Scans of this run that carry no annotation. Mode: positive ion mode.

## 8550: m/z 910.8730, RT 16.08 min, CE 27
ProductMz	81.069	83.085	85.101	95.085	96.088	97.101	109.100	111.116	112.119	123.116	148.832	148.841	148.852	148.862	239.235	240.238	524.252	524.474	525.478	551.499	552.503	553.507	579.528	580.533	581.536	606.548	607.561	608.564	609.568	626.517	628.535	635.592	636.597	637.600	664.626	665.632
INTENSITY	9	7	7	17	6	9	10	5	3	4	3	8	5	5	6	4	4	7	5	15	50	41	3	9	6	5	9	28	24	6	5	19	73	100	6	10

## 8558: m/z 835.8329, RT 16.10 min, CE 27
ProductMz	92.868	92.872	255.230	283.261	284.265	311.292	311.313	312.296	550.552	551.556	551.606	569.565	578.584	579.587	596.600	597.598	607.617	835.826
INTENSITY	3	1	1	14	6	18	1	10	7	13	1	1	5	11	1	1	1	100

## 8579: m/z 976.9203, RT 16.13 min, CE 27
ProductMz	81.069	82.073	83.085	85.101	95.085	96.088	97.101	109.101	111.116	121.101	123.116	135.116	137.131	149.131	263.236	264.238	265.251	266.254	575.500	576.504	577.506	590.518	591.522	603.531	604.534	605.538	674.613	675.622	676.628	677.632	678.644	679.647	688.627	689.633	702.644	703.649
INTENSITY	13	4	10	5	19	6	13	17	6	9	10	6	5	4	4	4	10	10	5	17	13	9	8	19	62	53	10	31	81	100	29	39	4	7	10	14

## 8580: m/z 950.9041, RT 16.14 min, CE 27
ProductMz	81.070	83.085	85.101	95.085	96.088	97.101	109.101	111.116	121.100	123.116	135.116	149.131	239.235	247.240	265.251	266.254	564.504	565.505	577.515	578.519	579.522	592.534	593.537	606.549	607.554	648.596	649.607	650.612	651.616	662.610	663.616	675.625	676.628	677.631	690.641	691.648
INTENSITY	15	15	10	28	7	16	18	7	6	11	7	5	7	5	13	10	8	7	31	92	89	12	12	5	7	5	34	91	100	7	12	15	63	96	6	9

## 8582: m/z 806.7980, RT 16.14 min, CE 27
ProductMz	140.144	146.981	148.830	148.841	148.851	148.861	148.869	149.083	150.968	184.072	231.108	255.230	283.261	311.292	366.797	388.783	443.505	522.521	535.468	540.533	550.553	568.565	578.583	601.515	623.494	642.761	747.488	773.461	806.791
INTENSITY	1	2	1	2	2	2	1	1	1	2	1	5	24	24	1	1	1	18	1	1	16	1	3	2	3	1	1	1	100

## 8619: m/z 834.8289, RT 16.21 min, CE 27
ProductMz	97.101	255.230	283.261	311.292	537.484	550.552	561.486	568.563	578.583	596.594	606.615	834.822
INTENSITY	1	1	19	27	1	19	1	1	13	1	1	100

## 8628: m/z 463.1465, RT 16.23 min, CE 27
ProductMz	91.057	92.057	149.044	150.043	167.054	168.053	177.090	223.062	224.062	225.042	226.041	325.985	341.016	342.016	343.995	359.026	360.026	430.086	446.117
INTENSITY	14	1	10	2	9	3	1	2	1	3	2	2	6	18	3	33	100	21	2

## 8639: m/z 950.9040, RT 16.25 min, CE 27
ProductMz	81.070	83.085	85.101	95.085	97.101	109.101	111.116	121.100	123.116	135.116	137.131	239.235	240.239	265.251	266.254	551.492	564.503	565.509	577.515	578.519	579.522	592.532	593.538	606.553	607.552	649.606	650.612	651.616	662.612	663.617	675.623	676.628	677.632	678.643	690.644	691.646
INTENSITY	18	12	10	25	15	18	7	6	11	9	5	8	6	10	9	5	9	7	32	85	78	12	11	9	6	29	84	100	7	8	17	58	87	5	9	8

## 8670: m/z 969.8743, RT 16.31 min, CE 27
ProductMz	75.874	85.079	182.959	216.091	250.116	406.373	578.518	579.520	599.497	600.500	601.504	628.532	629.534	664.629	665.630	684.596	685.602	686.608	687.614	690.643	691.645	712.624	713.625	905.729	967.304	969.867
INTENSITY	1	1	1	1	1	1	2	2	2	5	3	1	1	2	2	1	1	2	3	1	2	3	4	1	1	100

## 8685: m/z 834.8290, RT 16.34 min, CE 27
ProductMz	79.043	102.047	103.915	104.096	109.887	121.069	184.072	255.230	283.261	311.292	405.952	405.992	406.036	537.484	550.553	578.584	606.615	636.148	834.822
INTENSITY	1	1	1	1	1	1	1	2	20	27	1	1	1	1	19	16	1	1	100

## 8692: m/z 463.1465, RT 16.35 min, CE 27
ProductMz	91.057	92.056	92.060	149.044	150.043	167.054	168.054	177.090	223.062	224.062	225.042	226.042	324.984	325.984	341.015	342.016	343.994	359.026	360.027	430.087	446.120
INTENSITY	12	2	1	10	2	11	4	2	2	2	3	2	1	2	7	19	4	38	100	19	1

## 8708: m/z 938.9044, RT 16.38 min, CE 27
ProductMz	81.069	81.106	83.085	85.101	95.085	97.101	109.101	115.015	116.958	123.116	186.791	204.061	239.236	240.238	407.214	407.246	407.277	468.276	542.968	551.500	552.503	553.506	562.431	567.310	580.531	581.534	598.485	636.595	637.601	651.612	663.624	664.627	665.630	881.684
INTENSITY	8	3	5	6	13	5	7	3	3	5	3	3	5	5	3	3	4	4	3	12	39	33	3	3	10	4	5	7	6	4	21	67	100	3

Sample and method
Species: Helicoverpa armigera
Acquired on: Thermo Fusion Tribrid Orbitrap
This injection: method: positive mode; medium: artificial diet; material: whole larvae; time: mid response (12-24 h); treatment: artificial diet with rCanPI-7 protease inhibitor; sample source: Mid
Project: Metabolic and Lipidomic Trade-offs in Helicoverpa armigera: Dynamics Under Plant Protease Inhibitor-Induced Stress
